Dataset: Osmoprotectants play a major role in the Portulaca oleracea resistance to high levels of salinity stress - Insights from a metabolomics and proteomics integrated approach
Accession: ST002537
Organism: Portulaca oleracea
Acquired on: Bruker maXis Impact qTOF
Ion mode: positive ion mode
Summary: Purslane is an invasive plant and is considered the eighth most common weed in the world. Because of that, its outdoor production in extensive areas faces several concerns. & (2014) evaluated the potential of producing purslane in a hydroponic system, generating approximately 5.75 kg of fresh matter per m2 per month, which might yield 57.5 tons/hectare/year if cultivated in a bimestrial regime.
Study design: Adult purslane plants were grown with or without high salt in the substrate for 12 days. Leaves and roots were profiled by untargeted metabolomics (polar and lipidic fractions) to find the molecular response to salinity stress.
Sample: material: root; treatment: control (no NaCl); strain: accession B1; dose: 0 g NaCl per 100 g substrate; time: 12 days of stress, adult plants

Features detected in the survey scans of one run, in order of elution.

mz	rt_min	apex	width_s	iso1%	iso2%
722.5	6.84	9.2e2	33	-	-
728.7	6.84	8.6e2	6	-	-
662.1	6.84	8.4e2	4	-	-
971.7	6.84	8.4e2	13	-	-
430.9	6.85	9.8e2	3	-	-
739.9	6.85	8.4e2	13	-	-
664.5	6.86	8.9e2	11	-	-
339.3	6.87	8.8e2	7	-	-
750.7	6.88	9.2e2	12	-	-
751.5	6.89	1.1e3	36	-	-
809.6	6.89	1.3e3	15	-	-
1010.7	6.89	1.1e3	7	-	-
925.7	6.90	8.7e2	11	-	-
914.0	6.90	8.4e2	13	-	-
327.2	6.91	1.2e3	3	-	-
896.6	6.91	1.0e3	62	-	-
1010.4	6.91	9.5e2	8	-	-
371.3	6.92	2.3e3	6	-	-
354.3	6.92	1.0e3	101	-	-
748.0	6.92	8.4e2	8	-	-
340.3	6.93	9.5e2	8	-	-
797.6	6.94	1.1e3	20	-	-
797.9	6.94	1.0e3	16	-	-
700.8	6.94	1.3e3	19	-	-
913.7	6.94	1.1e3	27	-	-
839.1	6.95	9.6e2	13	-	-
430.9	6.95	9.1e2	4	-	-
360.3	6.95	8.5e2	4	-	-
719.9	6.95	8.4e2	16	-	-
307.2	6.96	2.1e3	9	-	-
875.0	6.97	1.1e3	3	-	-
816.6	6.97	8.7e2	2	-	-
438.4	6.98	8.2e2	12	-	-
297.9	6.99	9.7e2	14	-	-
955.2	6.99	8.6e2	40	-	-
327.2	7.00	1.6e3	7	-	-
984.2	7.01	9.9e2	13	-	-
856.0	7.01	9.5e2	18	-	-
664.5	7.01	9.4e2	4	-	-
797.9	7.02	9.1e2	4	-	-
433.3	7.02	8.5e2	3	-	-
294.9	7.03	2.6e3	2	-	-
739.2	7.04	9.0e2	11	-	-
816.9	7.04	8.8e2	15	-	-
391.3	7.04	8.4e2	3	-	-
307.2	7.05	2.6e3	5	-	-
486.3	7.05	1.5e3	11	-	-
983.7	7.05	9.1e2	11	-	-
299.2	7.05	8.4e2	10	-	-
894.3	7.06	1.0e3	13	-	-
359.3	7.06	9.0e2	7	-	-
926.2	7.08	9.1e2	18	-	-
327.2	7.09	1.4e3	5	-	-
430.9	7.09	1.1e3	11	-	-
816.9	7.09	1.0e3	13	-	-
875.0	7.09	1.0e3	4	-	-
468.4	7.09	9.7e2	32	-	-
791.6	7.09	9.0e2	5	-	-
301.1	7.10	1.8e3	17	-	-
306.9	7.10	9.3e2	50	-	-
836.6	7.11	9.0e2	8	-	-
797.2	7.12	9.4e2	18	-	-
362.9	7.13	1.2e3	7	-	-
430.9	7.13	1.1e3	6	-	-
762.6	7.14	1.9e3	9	-	-
327.0	7.14	1.5e3	22	-	-
433.3	7.14	1.0e3	11	-	-
739.5	7.15	1.0e3	6	-	-
894.6	7.15	8.8e2	26	-	-
307.2	7.16	2.1e3	4	-	-
340.3	7.16	8.9e2	6	-	-
875.3	7.17	8.7e2	3	-	-
718.7	7.17	8.5e2	8	-	-
1013.2	7.18	1.1e3	30	-	-
1012.7	7.18	9.6e2	6	-	-
1029.7	7.18	9.5e2	10	-	-
1041.7	7.18	9.0e2	8	-	-
952.4	7.18	8.7e2	31	-	-
855.3	7.18	8.2e2	11	-	-
362.9	7.19	1.7e3	7	-	-
751.5	7.19	8.6e2	17	-	-
301.1	7.19	1.6e3	3	-	-
780.6	7.19	1.0e3	47	-	-
473.8	7.20	1.0e3	75	-	-
952.4	7.20	8.7e2	31	-	-
720.2	7.21	9.4e2	14	-	-
954.7	7.21	8.8e2	5	-	-
570.5	7.21	8.2e2	4	-	-
327.2	7.22	1.6e3	10	-	-
758.5	7.23	9.6e2	6	-	-
868.1	7.23	9.6e2	50	-	-
835.9	7.23	9.2e2	8	-	-
471.8	7.24	1.9e3	3	-	-
489.8	7.24	1.3e3	19	-	-
297.9	7.24	1.2e3	12	-	-
509.8	7.24	1.1e3	16	-	-
739.2	7.24	9.6e2	2	-	-
1013.7	7.24	9.5e2	8	-	-
468.4	7.24	8.3e2	10	-	-
955.7	7.24	8.4e2	8	-	-
797.9	7.26	1.0e3	10	-	-
378.9	7.26	8.3e2	8	-	-
897.1	7.26	8.3e2	6	-	-
307.2	7.27	2.5e3	4	32	-
313.2	7.27	9.9e2	7	-	-
762.6	7.28	2.0e3	7	-	-
623.0	7.29	8.8e2	24	-	-
339.3	7.29	1.1e3	22	-	-
739.5	7.29	1.1e3	18	-	-
926.2	7.29	9.9e2	11	-	-
1042.2	7.29	8.4e2	4	-	-
1522.0	7.29	8.3e2	17	-	-
289.2	7.31	2.6e3	107	-	-
299.9	7.31	9.2e2	7	-	-
700.5	7.33	1.3e3	8	-	-
991.0	7.33	1.0e3	3	-	-
664.5	7.33	8.9e2	26	-	-
762.6	7.34	2.0e3	7	-	-
372.3	7.34	1.4e3	102	-	-
797.2	7.34	1.1e3	12	-	-
954.7	7.34	1.1e3	12	-	-
323.1	7.35	2.5e3	4	-	-
360.3	7.35	1.2e3	12	-	-
817.3	7.35	1.0e3	8	-	-
397.3	7.37	1.2e3	25	-	-
299.3	7.37	8.3e2	10	-	-
983.7	7.38	9.6e2	18	-	-
777.9	7.38	9.2e2	35	-	-
362.9	7.39	1.2e3	10	-	-
925.7	7.39	1.0e3	11	-	-
984.2	7.39	8.8e2	20	-	-
797.6	7.40	1.1e3	32	-	-
388.2	7.40	1.1e3	37	-	-
875.3	7.40	8.7e2	24	-	-
720.5	7.41	9.5e2	11	-	-
1012.7	7.43	9.3e2	14	-	-
758.9	7.44	1.1e3	38	-	-
894.3	7.44	1.0e3	10	-	-
378.9	7.44	8.2e2	21	-	-
307.2	7.45	2.2e3	8	-	-
327.2	7.45	1.7e3	4	-	-
448.3	7.45	1.6e3	26	-	-
482.4	7.45	1.1e3	61	-	-
856.0	7.45	9.6e2	4	-	-
301.1	7.46	2.0e3	8	-	-
926.2	7.47	8.5e2	5	-	-
838.6	7.48	1.2e3	13	-	-
339.3	7.48	1.0e3	25	-	-
933.3	7.49	1.0e3	5	-	-
810.1	7.49	8.8e2	9	-	-
307.2	7.49	2.1e3	8	-	-
523.9	7.49	1.1e3	56	-	-
642.8	7.49	8.3e2	19	-	-
720.2	7.50	8.4e2	4	-	-
433.3	7.50	8.4e2	15	-	-
371.3	7.51	2.1e3	2	-	-
923.0	7.51	1.2e3	61	-	-
315.2	7.51	9.9e2	64	-	-
816.6	7.51	8.5e2	2	-	-
323.1	7.52	2.5e3	3	-	-
301.1	7.53	1.3e3	5	-	-
295.2	7.53	9.4e2	6	-	-
661.8	7.53	8.9e2	4	-	-
875.0	7.53	8.4e2	10	-	-
706.6	7.54	9.2e2	11	-	-
341.3	7.56	1.1e3	14	-	-
690.6	7.56	1.1e3	13	-	-
362.9	7.57	1.5e3	9	-	-
431.2	7.57	1.2e3	34	-	-
512.4	7.57	9.6e2	6	-	-
306.9	7.57	9.6e2	6	-	-
762.6	7.58	1.4e3	7	-	-
549.4	7.58	1.1e3	30	-	-
867.6	7.58	1.1e3	34	-	-
297.9	7.58	9.4e2	15	-	-
722.5	7.58	9.1e2	10	-	-
668.7	7.59	1.5e3	14	-	-
327.2	7.60	1.5e3	9	-	-
669.7	7.60	1.1e3	6	-	-
897.1	7.60	9.1e2	12	-	-
662.1	7.60	8.8e2	15	-	-
353.3	7.60	8.4e2	27	-	-
307.2	7.61	2.0e3	5	-	-
723.0	7.61	8.6e2	12	-	-
461.4	7.62	1.2e3	52	-	-
751.5	7.62	9.2e2	16	-	-
836.6	7.62	9.1e2	4	-	-
896.6	7.63	1.1e3	36	-	-
308.2	7.63	1.0e3	6	-	-
495.8	7.63	8.7e2	2	-	-
367.1	7.63	8.5e2	9	-	-
839.1	7.64	9.6e2	29	-	-
285.0	7.65	2.2e3	29	-	-
762.6	7.65	1.3e3	2	-	-
955.2	7.65	9.2e2	25	-	-
778.6	7.65	8.6e2	6	-	-
307.2	7.67	2.4e3	4	-	-
301.1	7.67	1.9e3	5	-	-
954.7	7.67	1.0e3	28	-	-
833.2	7.67	8.2e2	4	-	-
836.3	7.68	1.2e3	48	-	-
797.9	7.68	1.0e3	15	-	-
331.9	7.68	1.0e3	5	-	-
925.7	7.68	9.8e2	16	-	-
362.9	7.68	1.2e3	2	-	-
777.9	7.68	8.2e2	8	-	-
327.2	7.69	1.8e3	4	-	-
758.2	7.69	1.0e3	13	-	-
642.5	7.69	9.4e2	12	-	-
359.3	7.69	9.2e2	6	-	-
511.5	7.70	1.4e3	20	-	-
285.1	7.70	1.3e3	4	-	-
1012.7	7.70	1.0e3	19	-	-
415.3	7.70	9.6e2	4	-	-
664.5	7.72	1.1e3	22	-	-
301.1	7.73	1.8e3	7	-	-
855.6	7.73	9.8e2	41	-	-
313.2	7.73	8.8e2	13	-	-
647.5	7.73	1.5e3	15	-	-
362.9	7.73	1.4e3	3	-	-
430.9	7.73	8.9e2	4	-	-
720.2	7.73	8.8e2	8	-	-
307.2	7.74	2.4e3	4	-	-
327.2	7.75	1.8e3	7	-	-
867.6	7.75	1.2e3	6	-	-
324.2	7.75	8.3e2	19	-	-
294.9	7.76	2.5e3	3	-	-
648.5	7.76	8.9e2	14	-	-
700.8	7.77	1.2e3	48	-	-
339.3	7.77	9.9e2	7	-	-
719.9	7.77	9.8e2	11	-	-
681.2	7.77	9.6e2	7	-	-
424.4	7.77	8.8e2	6	-	-
816.9	7.78	1.1e3	85	-	-
723.0	7.78	9.4e2	5	-	-
423.5	7.79	1.2e3	28	-	-
360.3	7.79	9.4e2	17	-	-
781.1	7.79	8.8e2	10	-	-
307.1	7.81	2.0e3	3	-	-
293.2	7.81	1.8e3	48	-	-
463.4	7.81	1.1e3	28	-	-
424.9	7.82	1.3e3	26	-	-
297.9	7.82	1.1e3	21	-	-
780.6	7.82	8.6e2	23	-	-
693.5	7.82	8.4e2	7	-	-
327.2	7.83	1.7e3	3	-	-
317.0	7.83	1.0e3	5	-	-
1042.2	7.83	8.3e2	17	-	-
762.6	7.84	1.5e3	5	-	-
573.5	7.85	1.1e3	15	-	-
550.6	7.85	8.2e2	12	-	-
307.2	7.86	2.5e3	6	-	-
1522.0	7.86	1.3e3	12	-	-
430.9	7.86	1.0e3	7	-	-
1070.8	7.86	8.4e2	4	69	-
868.1	7.87	8.4e2	3	-	-
327.2	7.88	1.9e3	7	-	-
301.1	7.88	1.9e3	6	-	-
297.2	7.88	9.0e2	8	-	-
762.6	7.89	1.3e3	8	-	-
1100.3	7.89	1.2e3	4	-	-
758.5	7.89	1.1e3	31	-	-
489.8	7.90	1.0e3	5	-	-
406.3	7.92	8.6e2	14	-	-
751.5	7.93	8.2e2	9	-	-
353.3	7.93	8.7e2	18	-	-
362.9	7.94	1.7e3	10	-	-
797.2	7.94	1.1e3	16	-	-
868.1	7.94	9.7e2	17	-	-
926.2	7.95	1.2e3	24	-	-
875.0	7.95	9.4e2	22	-	-
1012.7	7.95	9.2e2	16	-	-
301.1	7.96	1.7e3	7	-	-
681.5	7.96	1.3e3	29	-	-
681.2	7.96	9.2e2	5	-	-
680.5	7.96	8.7e2	3	-	-
894.3	7.96	8.3e2	4	-	-
315.2	7.97	8.8e2	6	-	-
307.2	7.98	2.5e3	7	-	-
642.8	7.98	9.0e2	10	-	-
719.8	7.99	1.0e3	19	-	-
856.0	7.99	8.5e2	10	-	-
306.9	8.00	9.5e2	22	-	-
339.3	8.01	9.2e2	16	-	-
471.8	8.03	1.6e3	2	-	-
495.8	8.03	9.7e2	22	-	-
489.8	8.03	1.9e3	3	-	-
378.9	8.03	1.5e3	9	-	-
955.2	8.03	8.9e2	5	-	-
875.3	8.03	8.7e2	6	-	-
759.2	8.04	1.4e3	46	-	-
739.5	8.04	1.2e3	40	-	-
758.9	8.04	1.1e3	25	-	-
523.9	8.04	9.2e2	5	-	-
438.4	8.05	9.6e2	52	-	-
762.6	8.06	1.3e3	3	-	-
327.2	8.07	1.6e3	7	-	-
797.9	8.07	8.4e2	5	-	-
329.2	8.08	2.2e3	64	-	-
362.9	8.08	1.5e3	7	-	-
867.6	8.08	1.1e3	20	-	-
894.3	8.08	9.0e2	8	-	-
509.8	8.08	1.0e3	14	-	-
913.7	8.08	8.4e2	14	-	-
797.6	8.09	9.9e2	22	-	-
896.6	8.09	9.5e2	10	-	-
897.1	8.10	9.2e2	15	-	-
285.0	8.11	1.8e3	21	-	-
327.2	8.11	1.5e3	3	-	-
430.9	8.11	1.1e3	26	-	-
778.6	8.11	9.2e2	12	-	-
432.3	8.12	8.3e2	4	-	-
954.7	8.13	1.1e3	15	-	-
354.3	8.13	1.0e3	11	-	-
297.2	8.13	9.8e2	3	-	-
612.4	8.13	1.2e3	15	-	-
762.6	8.15	1.1e3	18	59	-
1070.8	8.15	8.6e2	3	-	-
294.9	8.16	2.4e3	2	-	-
722.5	8.16	9.0e2	50	-	-
662.1	8.16	8.2e2	5	-	-
609.4	8.17	1.5e3	13	-	-
461.4	8.17	1.1e3	23	-	-
377.3	8.17	9.0e2	3	-	-
925.7	8.17	8.2e2	18	-	-
339.3	8.18	9.3e2	8	-	-
923.0	8.18	9.0e2	4	-	-
1048.8	8.19	8.8e2	10	-	-
301.1	8.20	1.5e3	22	-	-
353.3	8.20	9.2e2	21	-	-
388.2	8.21	1.1e3	16	-	-
810.1	8.21	1.0e3	4	-	-
896.6	8.21	8.6e2	38	-	-
611.4	8.22	2.1e3	16	-	-
406.3	8.22	1.0e3	7	-	-
610.4	8.22	8.8e2	11	-	-
560.5	8.23	2.0e3	13	-	-
293.2	8.23	1.5e3	11	-	-
789.6	8.23	1.1e3	12	-	-
306.9	8.23	8.6e2	3	-	-
596.5	8.23	2.3e3	13	51	-
324.1	8.23	1.1e3	38	-	-
360.3	8.23	1.0e3	18	-	-
307.2	8.25	2.2e3	10	-	-
983.7	8.25	1.0e3	8	-	-
354.3	8.25	9.8e2	11	-	-
526.4	8.26	1.2e3	10	-	-
984.2	8.26	1.0e3	8	-	-
868.1	8.26	9.1e2	2	-	-
581.5	8.27	2.0e3	13	-	-
797.9	8.27	8.3e2	9	-	-
430.9	8.28	9.7e2	9	-	-
378.9	8.28	9.4e2	4	-	-
551.4	8.28	1.7e3	13	-	-
438.4	8.29	8.4e2	34	-	-
530.5	8.30	1.8e3	10	-	-
623.0	8.30	9.2e2	9	-	-
567.4	8.31	1.2e3	16	-	-
758.9	8.31	1.1e3	25	-	-
817.3	8.31	8.5e2	10	-	-
809.6	8.32	9.9e2	48	-	-
552.4	8.33	9.2e2	15	-	-
642.5	8.33	8.5e2	5	-	-
492.8	8.33	8.4e2	4	-	-
339.3	8.34	1.2e3	10	-	-
482.4	8.34	1.1e3	65	-	-
797.2	8.34	9.7e2	3	-	-
473.8	8.34	8.6e2	9	-	-
323.1	8.35	2.5e3	4	-	-
362.9	8.35	1.4e3	9	-	-
293.2	8.35	1.3e3	3	-	-
955.2	8.36	9.3e2	37	-	-
719.9	8.37	8.9e2	6	-	-
662.1	8.38	1.1e3	13	-	-
523.9	8.38	8.6e2	22	-	-
1013.2	8.38	8.3e2	19	-	-
955.7	8.38	8.2e2	6	-	-
327.2	8.38	1.9e3	4	-	-
777.9	8.38	1.0e3	4	-	-
431.2	8.38	8.7e2	17	-	-
415.3	8.39	8.6e2	7	-	-
489.8	8.40	2.2e3	2	-	-
379.0	8.40	2.1e3	3	-	-
471.8	8.40	1.9e3	4	-	-
301.1	8.40	1.8e3	7	-	-
531.9	8.40	1.0e3	3	-	-
513.8	8.40	1.0e3	2	-	-
495.8	8.40	8.8e2	10	-	-
430.9	8.40	8.7e2	9	-	-
933.0	8.40	8.4e2	3	-	-
836.3	8.41	9.0e2	5	-	-
294.9	8.42	2.2e3	2	-	-
762.6	8.42	1.1e3	16	72	-
1522.0	8.42	9.4e2	7	-	-
359.3	8.42	8.5e2	7	-	-
353.3	8.43	9.8e2	9	-	-
700.5	8.43	8.9e2	18	-	-
297.9	8.43	1.1e3	11	-	-
778.2	8.43	1.0e3	34	-	-
642.8	8.44	8.9e2	3	-	-
